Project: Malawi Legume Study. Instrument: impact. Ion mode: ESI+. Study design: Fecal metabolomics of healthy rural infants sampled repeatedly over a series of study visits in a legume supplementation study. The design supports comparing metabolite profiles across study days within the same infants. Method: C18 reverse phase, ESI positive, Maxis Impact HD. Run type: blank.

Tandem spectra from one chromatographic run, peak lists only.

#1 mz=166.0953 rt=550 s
124.0879, 100
148.0852, 12
125.0900, 8
125.0730, 7
107.0622, 6
123.0942, 5
125.0499, 4
80.0482, 4
83.0613, 4
83.0211, 3
124.9364, 3
109.9501, 3
126.1134, 3
149.0742, 2
151.0085, 2

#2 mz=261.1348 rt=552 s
90.9755, 100
220.1258, 54
91.9790, 43
228.1680, 38
133.9845, 36
182.0843, 36
191.9043, 33
193.0688, 29
215.0844, 29
126.0242, 28
202.1297, 26

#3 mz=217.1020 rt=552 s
90.9754, 100
80.9482, 99
145.1065, 20
148.9348, 20
199.1509, 17
150.9307, 16
173.9883, 16
123.0906, 15
134.0649, 14
158.9590, 14
177.0862, 14
161.1073, 12

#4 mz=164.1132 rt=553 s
124.0858, 100
148.0872, 16
82.0622, 14
148.1954, 10
107.0587, 9
146.9433, 8
84.0441, 7
150.0726, 7
147.0779, 6
123.0786, 5

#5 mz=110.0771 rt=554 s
106.0101, 100
87.0031, 79
79.0002, 73
97.0114, 52
100.0100, 37

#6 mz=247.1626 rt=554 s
124.0871, 100
125.0950, 12
80.9472, 9
165.1166, 9
189.1220, 7
188.0122, 5
193.0771, 5
224.9784, 5
124.0349, 4
146.0668, 4
137.0819, 4
163.1245, 4
202.1588, 4
148.0918, 4
149.0879, 3
162.0123, 3
93.0528, 3
245.1551, 3
218.0898, 3

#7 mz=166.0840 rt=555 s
124.0864, 100
148.0843, 17
125.0828, 12
84.0436, 8
149.0756, 4
107.0604, 3
85.0377, 2
126.0736, 2
150.0719, 2

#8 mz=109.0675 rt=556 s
82.2398, 100

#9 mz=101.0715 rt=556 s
101.0705, 100
83.0832, 11

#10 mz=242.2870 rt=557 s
242.2853, 100
90.9713, 14
119.0525, 11
226.1939, 11
184.9003, 10
104.9892, 10
158.9646, 9
195.9729, 8
107.9678, 8
168.0830, 8
92.9463, 7
180.1667, 7
124.0867, 7
212.1181, 6
172.9785, 6
207.0685, 6
214.1023, 6

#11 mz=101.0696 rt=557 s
101.0706, 100
83.0861, 3
84.0893, 2

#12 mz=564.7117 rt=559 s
226.9518, 100
561.3286, 93
564.7173, 93
562.3243, 57
158.9662, 50
310.3091, 38
327.3417, 23
282.2823, 20
263.9600, 19
362.9321, 17
294.9350, 16
493.9625, 15
281.2970, 14
205.0844, 12
352.8203, 12
234.0223, 11
360.9611, 11
486.9448, 11
99.0765, 10
135.0031, 10
175.0349, 10
285.9209, 10
301.1444, 10
323.1477, 10
81.0291, 10
299.3135, 10
396.8988, 10
233.0165, 9
